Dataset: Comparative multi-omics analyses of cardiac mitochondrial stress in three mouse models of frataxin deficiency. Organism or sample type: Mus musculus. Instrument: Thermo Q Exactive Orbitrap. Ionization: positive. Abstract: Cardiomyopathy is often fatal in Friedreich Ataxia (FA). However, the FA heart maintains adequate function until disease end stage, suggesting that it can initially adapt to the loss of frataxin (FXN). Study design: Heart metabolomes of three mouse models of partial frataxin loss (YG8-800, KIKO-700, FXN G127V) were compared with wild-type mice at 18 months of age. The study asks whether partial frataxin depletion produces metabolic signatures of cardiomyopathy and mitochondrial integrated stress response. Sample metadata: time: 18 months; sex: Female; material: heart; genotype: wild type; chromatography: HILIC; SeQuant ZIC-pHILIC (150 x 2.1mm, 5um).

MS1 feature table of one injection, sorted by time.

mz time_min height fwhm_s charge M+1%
516.374 1.98 4.1e4 7 - -
110.582 1.98 3.7e4 10 - -
336.274 1.98 3.6e4 5 - -
463.266 2.00 2.7e5 15 - -
308.243 2.00 2.1e5 14 - -
428.322 2.00 2.0e5 14 1 20
387.235 2.00 1.4e5 15 - -
486.364 2.00 1.2e5 17 - -
291.216 2.00 1.1e5 14 - -
461.273 2.00 9.0e4 11 - -
293.196 2.00 8.9e4 14 - -
316.212 2.00 5.1e4 12 - -
507.341 2.00 3.6e4 7 - -
195.138 2.00 3.6e4 14 - -
404.206 2.02 1.9e5 14 1 25
487.299 2.02 1.0e5 19 2 47
445.233 2.02 8.5e4 17 - -
307.211 2.02 7.2e4 9 - -
410.310 2.02 6.5e4 12 - -
472.348 2.02 6.1e4 12 - -
306.264 2.02 5.6e4 9 - -
250.201 2.02 4.9e4 9 - -
423.777 2.02 3.9e4 14 - -
96.072 2.02 3.3e4 5 - -
235.180 2.04 2.4e5 13 - -
868.511 2.04 1.1e5 19 1 47
458.332 2.04 1.1e5 14 - -
578.374 2.04 9.0e4 14 - -
622.401 2.04 7.2e4 9 - -
289.201 2.04 6.4e4 5 - -
509.312 2.04 4.9e4 11 - -
308.207 2.04 3.8e4 12 - -
448.296 2.06 4.4e5 16 1 16
465.286 2.06 2.5e5 16 2 46
233.175 2.06 2.2e5 13 - -
405.225 2.06 2.2e5 12 - -
606.367 2.06 2.1e5 20 2 74
352.269 2.06 1.6e5 11 - -
370.280 2.06 1.6e5 13 - -
414.306 2.06 1.3e5 10 - -
628.382 2.06 1.3e5 18 - -
329.193 2.06 1.2e5 11 - -
384.275 2.06 9.5e4 12 - -
784.490 2.06 8.4e4 19 - -
444.318 2.06 6.6e4 13 - -
504.301 2.06 6.2e4 11 - -
384.262 2.06 5.7e4 10 - -
340.233 2.06 5.0e4 13 - -
353.253 2.06 4.6e4 8 - -
912.537 2.06 4.3e4 10 - -
272.185 2.06 4.1e4 8 - -
313.198 2.06 4.1e4 9 - -
101.060 2.06 3.3e4 10 - -
266.196 2.08 2.1e5 10 - -
401.262 2.08 1.5e5 19 2 48
249.133 2.08 1.4e5 8 - -
534.349 2.08 1.3e5 14 - -
347.183 2.08 1.1e5 11 - -
310.222 2.08 1.0e5 16 - -
294.191 2.08 1.0e5 8 - -
266.160 2.08 9.3e4 9 - -
228.196 2.08 8.0e4 10 - -
466.175 2.08 6.5e4 13 - -
231.159 2.08 6.0e4 10 - -
230.175 2.08 5.4e4 9 - -
526.359 2.08 4.5e4 10 - -
210.076 2.08 4.0e4 14 - -
340.269 2.08 3.8e4 13 - -
279.180 2.08 3.6e4 12 - -
824.485 2.10 2.4e5 19 1 42
249.169 2.10 2.3e5 9 - -
400.290 2.10 1.9e5 13 1 26
490.322 2.10 1.7e5 14 1 22
294.227 2.10 1.7e5 20 - -
235.154 2.10 1.3e5 14 - -
423.275 2.10 1.0e5 15 - -
271.151 2.10 8.4e4 23 - -
312.238 2.10 7.1e4 18 - -
173.081 2.10 6.4e4 9 - -
650.897 2.10 5.3e4 13 - -
398.311 2.10 5.2e4 12 - -
405.246 2.10 5.0e4 8 - -
518.318 2.12 4.4e5 19 2 56
562.344 2.12 4.0e5 15 2 77
696.437 2.12 4.0e5 15 1 31
584.356 2.12 3.0e5 21 2 55
372.223 2.12 2.4e5 11 - -
217.107 2.12 2.4e5 11 - -
379.249 2.12 2.3e5 15 2 47
416.249 2.12 1.9e5 10 - -
446.296 2.12 1.8e5 13 - -
740.464 2.12 1.7e5 18 1 37
207.159 2.12 1.3e5 10 - -
355.220 2.12 1.0e5 16 - -
295.211 2.12 8.5e4 10 - -
368.719 2.12 7.2e4 15 - -
390.733 2.12 7.0e4 13 - -
764.463 2.12 6.3e4 15 - -
445.289 2.12 5.3e4 11 - -
240.181 2.12 5.2e4 14 - -
81.824 2.12 3.9e4 10 - -
328.196 2.14 3.0e5 9 - -
175.133 2.14 1.5e5 11 - -
234.133 2.14 1.2e5 14 - -
357.236 2.14 1.1e5 13 - -
356.264 2.14 1.1e5 14 - -
585.358 2.14 9.4e4 14 - -
239.089 2.14 8.0e4 8 - -
430.301 2.14 7.2e4 10 - -
613.340 2.14 7.0e4 16 - -
115.075 2.14 5.5e4 14 - -
242.175 2.14 4.5e4 8 - -
676.411 2.17 2.1e5 15 1 37
653.335 2.17 1.7e5 18 - -
592.390 2.17 1.5e5 15 - -
569.314 2.17 1.3e5 14 - -
312.202 2.17 1.3e5 10 - -
267.144 2.17 1.2e5 8 - -
386.275 2.17 1.1e5 10 - -
697.361 2.17 1.1e5 16 - -
720.437 2.17 1.1e5 19 1 36
72.041 2.17 9.1e4 9 - -
252.181 2.17 8.3e4 20 - -
202.144 2.17 8.1e4 16 - -
356.228 2.17 8.1e4 9 - -
468.317 2.17 8.0e4 14 - -
289.141 2.17 7.8e4 10 - -
76.933 2.17 7.2e4 14 - -
628.885 2.17 6.7e4 25 - -
741.388 2.17 6.4e4 20 - -
610.312 2.17 6.4e4 14 - -
629.314 2.17 5.5e4 14 - -
713.335 2.17 5.2e4 18 - -
757.361 2.17 4.7e4 13 - -
680.442 2.17 4.4e4 15 - -
238.165 2.17 4.2e4 14 - -
496.304 2.19 3.9e5 22 2 49
284.170 2.19 2.9e5 8 - -
342.248 2.19 1.6e5 13 - -
325.222 2.19 1.4e5 11 - -
176.092 2.19 1.2e5 10 - -
338.199 2.19 9.1e4 9 - -
636.416 2.19 8.5e4 16 - -
347.204 2.19 6.8e4 10 - -
236.185 2.19 6.0e4 16 - -
281.196 2.19 5.8e4 8 - -
262.165 2.19 4.9e4 10 - -
191.128 2.21 3.1e5 10 - -
474.292 2.21 2.6e5 20 2 46
208.154 2.21 2.0e5 8 - -
288.180 2.21 6.3e4 15 - -
290.196 2.21 6.0e4 11 - -
282.191 2.21 5.4e4 9 - -
228.159 2.21 4.6e4 8 - -
357.199 2.21 4.5e4 6 - -
632.385 2.23 2.4e5 14 - -
223.118 2.23 1.8e5 8 - -
240.144 2.23 1.8e5 8 - -
402.270 2.23 1.7e5 14 - -
268.175 2.23 1.3e5 9 - -
410.275 2.23 1.1e5 15 - -
335.217 2.23 1.0e5 9 - -
306.191 2.23 6.2e4 9 - -
430.265 2.23 6.0e4 24 - -
258.170 2.23 5.9e4 19 - -
548.364 2.25 1.9e5 14 - -
237.170 2.25 1.4e5 10 - -
452.278 2.25 1.3e5 19 2 51
232.118 2.25 1.1e5 9 - -
162.076 2.25 7.5e4 10 - -
192.138 2.25 5.8e4 47 - -
299.161 2.25 5.2e4 6 - -
166.123 2.25 4.3e4 24 - -
504.338 2.27 3.2e5 13 - -
481.262 2.27 3.0e5 11 1 27
588.359 2.27 2.8e5 14 1 24
565.283 2.27 2.6e5 14 1 24
358.243 2.27 2.2e5 11 - -
525.288 2.27 2.1e5 13 - -
609.309 2.27 2.0e5 14 - -
541.262 2.27 1.2e5 11 - -
190.123 2.27 1.0e5 14 - -
585.288 2.27 7.6e4 14 - -
669.309 2.27 7.1e4 18 - -
499.274 2.27 5.4e4 6 - -
221.138 2.27 5.1e4 19 - -
152.057 2.27 4.1e4 82 - -
544.333 2.29 3.8e5 13 1 24
453.209 2.29 3.5e5 9 1 16
521.257 2.29 3.1e5 11 1 28
186.995 2.29 2.7e5 5 - -
477.231 2.29 2.3e5 13 - -
497.236 2.29 2.3e5 11 - -
268.998 2.29 1.9e5 15 - -
146.118 2.29 1.7e5 15 - -
146.019 2.29 1.4e5 14 - -
179.091 2.29 1.4e5 8 - -
196.118 2.29 1.3e5 9 - -
415.254 2.29 1.2e5 11 - -
625.283 2.29 8.1e4 16 - -
581.257 2.29 7.6e4 13 - -
537.231 2.29 7.4e4 8 - -
633.388 2.29 7.2e4 15 - -
267.180 2.29 6.9e4 15 - -
246.170 2.29 5.7e4 20 - -
459.280 2.29 5.2e4 9 - -
279.126 2.29 5.2e4 6 - -
118.065 2.29 4.9e4 10 - -
351.001 2.29 4.9e4 15 - -
798.469 2.29 4.7e4 15 - -
886.521 2.29 4.4e4 13 - -
842.495 2.29 4.4e4 15 - -
142.050 2.29 3.9e4 173 - -
177.112 2.29 3.8e4 8 - -
299.183 2.29 3.3e4 39 - -
117.091 2.31 1.5e5 23 - -
218.139 2.31 8.4e4 13 - -
455.248 2.31 7.5e4 11 - -
371.227 2.33 4.4e5 10 1 15
238.201 2.33 4.2e5 10 1 14
314.217 2.33 1.8e5 10 - -
411.222 2.33 1.4e5 10 - -
223.154 2.33 1.2e5 10 - -
224.149 2.33 9.3e4 10 - -
496.339 2.33 8.7e4 22 - -
158.118 2.33 8.2e4 23 - -
497.307 2.33 7.4e4 22 - -
246.152 2.33 4.9e4 8 - -
89.060 2.33 4.1e4 30 - -
754.443 2.33 3.7e4 18 - -
200.092 2.33 3.1e4 8 - -
500.307 2.36 3.8e5 13 1 24
409.183 2.36 3.1e5 11 1 16
297.191 2.36 5.8e4 8 - -
290.142 2.36 5.3e4 8 - -
493.204 2.36 5.1e4 9 - -
289.162 2.36 3.8e4 9 - -
167.154 2.36 3.4e4 35 - -
176.107 2.38 3.1e5 10 - -
433.204 2.38 1.4e5 10 - -
156.138 2.38 1.3e5 33 - -
352.233 2.38 1.1e5 13 - -
135.102 2.38 1.1e5 12 - -
182.154 2.38 3.4e4 9 - -
456.280 2.40 3.9e5 10 1 23
365.157 2.40 2.8e5 9 1 16
178.123 2.40 1.6e5 18 - -
253.164 2.40 9.8e4 10 - -
270.191 2.40 9.6e4 18 - -
506.317 2.40 6.9e4 12 - -
208.133 2.40 5.6e4 19 - -
108.068 2.40 4.7e4 41 - -
264.144 2.40 4.3e4 30 - -
212.165 2.40 3.9e4 6 - -
388.233 2.40 3.8e4 6 - -
384.223 2.42 3.2e5 14 1 22
412.254 2.42 2.6e5 13 1 20
367.196 2.42 1.8e5 13 - -
298.222 2.42 8.7e4 12 - -
204.159 2.42 4.2e4 6 - -
174.076 2.42 4.2e4 21 - -
114.062 2.42 3.7e4 160 - -
344.038 2.44 6.6e4 9 - -
172.133 2.44 5.6e4 36 - -
262.111 2.44 4.2e4 6 - -
187.144 2.46 2.5e5 10 - -
179.128 2.46 7.9e4 12 - -
244.191 2.46 3.7e4 18 - -
344.279 2.46 3.6e4 15 - -
199.144 2.48 1.3e5 12 - -
148.993 2.48 1.1e5 163 - -
232.154 2.48 7.6e4 24 - -
214.144 2.48 6.3e4 20 - -
199.108 2.48 5.9e4 22 - -
192.944 2.48 5.5e4 73 - -
128.045 2.48 3.2e4 160 - -
188.107 2.48 3.1e4 14 - -
100.112 2.51 1.9e5 30 - -
209.138 2.51 1.7e5 9 - -
321.131 2.51 1.7e5 12 - -
462.291 2.51 1.2e5 13 - -
254.196 2.51 1.1e5 8 - -
389.178 2.51 8.8e4 12 - -
200.128 2.51 6.7e4 19 - -
354.229 2.51 4.9e4 6 - -
196.154 2.51 3.9e4 6 - -
224.186 2.51 3.9e4 9 - -
126.091 2.51 3.8e4 39 - -
127.123 2.51 3.6e4 146 - -
210.076 2.51 3.6e4 91 - -
231.120 2.51 3.4e4 5 - -
198.149 2.51 3.3e4 12 - -
418.264 2.53 2.0e5 10 1 19
423.220 2.53 6.1e4 9 - -
338.217 2.53 5.2e4 13 - -
351.001 2.53 4.6e4 25 - -
234.170 2.53 4.4e4 25 - -
88.072 2.53 4.0e4 10 - -
123.941 2.53 3.7e4 30 - -
446.296 2.53 3.7e4 6 - -
140.011 2.53 3.6e4 44 - -
167.118 2.53 3.2e4 114 - -
398.275 2.55 3.3e4 6 - -
164.107 2.57 1.7e5 14 - -
368.228 2.57 1.7e5 10 - -
277.105 2.57 1.6e5 9 - -
144.066 2.57 1.5e5 18 - -
323.170 2.57 1.4e5 10 - -
186.112 2.57 1.4e5 22 - -
379.194 2.57 1.1e5 12 - -
340.196 2.57 8.0e4 14 - -
190.144 2.57 6.7e4 10 - -
152.107 2.57 6.4e4 33 - -
260.095 2.57 5.2e4 9 - -
153.139 2.57 4.3e4 159 - -
271.151 2.57 4.2e4 27 - -
345.152 2.57 3.8e4 9 - -
221.138 2.57 3.7e4 21 - -
148.075 2.57 3.7e4 17 - -
178.050 2.57 3.2e4 153 - -
183.010 2.57 3.2e4 9 - -
374.238 2.59 2.7e5 10 1 12
129.102 2.59 2.7e5 22 - -
174.149 2.59 1.9e5 10 - -
173.128 2.59 1.7e5 9 - -
342.264 2.59 8.6e4 13 - -
402.270 2.59 7.5e4 12 - -
357.212 2.59 7.4e4 12 - -
146.096 2.59 6.1e4 9 - -
238.165 2.59 5.1e4 19 - -
218.154 2.59 4.0e4 175 - -
156.077 2.59 3.7e4 176 - -
224.128 2.59 3.4e4 8 - -
310.202 2.59 3.4e4 6 - -
160.097 2.61 2.5e5 12 - -
340.248 2.61 4.2e4 15 - -
88.079 2.63 1.5e5 9 - -
88.080 2.63 5.2e4 10 - -
147.055 2.63 4.8e4 181 - -
294.191 2.66 1.9e5 12 1 16
180.102 2.66 1.0e5 12 - -
234.206 2.66 9.0e4 12 - -
192.102 2.66 3.6e4 31 - -
182.129 2.68 5.9e4 9 - -
230.085 2.68 5.8e4 8 - -
534.312 2.68 4.1e4 14 - -
382.243 2.68 3.6e4 6 - -
353.232 2.68 3.3e4 6 - -
324.202 2.70 7.3e4 13 - -
128.082 2.70 4.4e4 193 - -
115.123 2.70 4.0e4 111 - -
433.005 2.70 3.3e4 5 - -
147.092 2.70 3.3e4 61 - -
124.076 2.72 2.9e5 10 - -
335.167 2.72 2.2e5 9 - -
233.079 2.72 1.1e5 9 - -
174.113 2.72 7.9e4 12 - -
133.086 2.72 6.7e4 12 - -
136.048 2.72 6.6e4 21 - -
177.112 2.72 6.1e4 24 - -
279.144 2.72 6.0e4 10 - -
253.175 2.72 5.4e4 8 - -
232.985 2.72 4.3e4 6 - -
185.129 2.72 3.8e4 17 - -
268.212 2.72 3.8e4 10 - -
360.223 2.72 3.3e4 8 - -
182.190 2.72 3.2e4 8 - -
284.972 2.72 3.1e4 17 - -
206.102 2.74 3.9e5 9 - -
220.118 2.74 3.6e5 10 1 9
330.212 2.74 1.8e5 9 - -
313.185 2.74 1.4e5 10 - -
358.243 2.74 1.1e5 10 - -
204.106 2.74 4.9e4 8 - -
224.092 2.74 3.7e4 10 - -
216.159 2.74 3.6e4 13 - -
490.286 2.74 3.3e4 14 - -
260.149 2.74 3.1e4 18 - -
204.123 2.76 8.7e4 29 - -
500.307 2.76 5.4e4 13 - -
140.070 2.76 4.1e4 32 - -
428.249 2.76 3.7e4 12 - -
130.123 2.76 3.6e4 159 - -
384.274 2.76 3.3e4 14 - -
216.048 2.76 3.2e4 8 - -
216.123 2.78 1.2e5 13 - -
178.090 2.78 8.0e4 6 - -
208.101 2.78 5.5e4 7 - -
366.249 2.78 3.4e4 8 - -
239.079 2.81 4.2e5 8 - -
198.053 2.81 4.0e5 8 - -
172.097 2.81 2.3e5 44 - -
232.044 2.81 1.1e5 8 - -
255.119 2.81 6.5e4 8 - -
100.039 2.81 5.7e4 179 - -
182.092 2.81 5.1e4 18 - -
240.074 2.81 4.2e4 7 - -
244.035 2.81 4.0e4 7 - -
314.232 2.83 1.4e5 14 1 18
254.115 2.83 6.6e4 7 - -
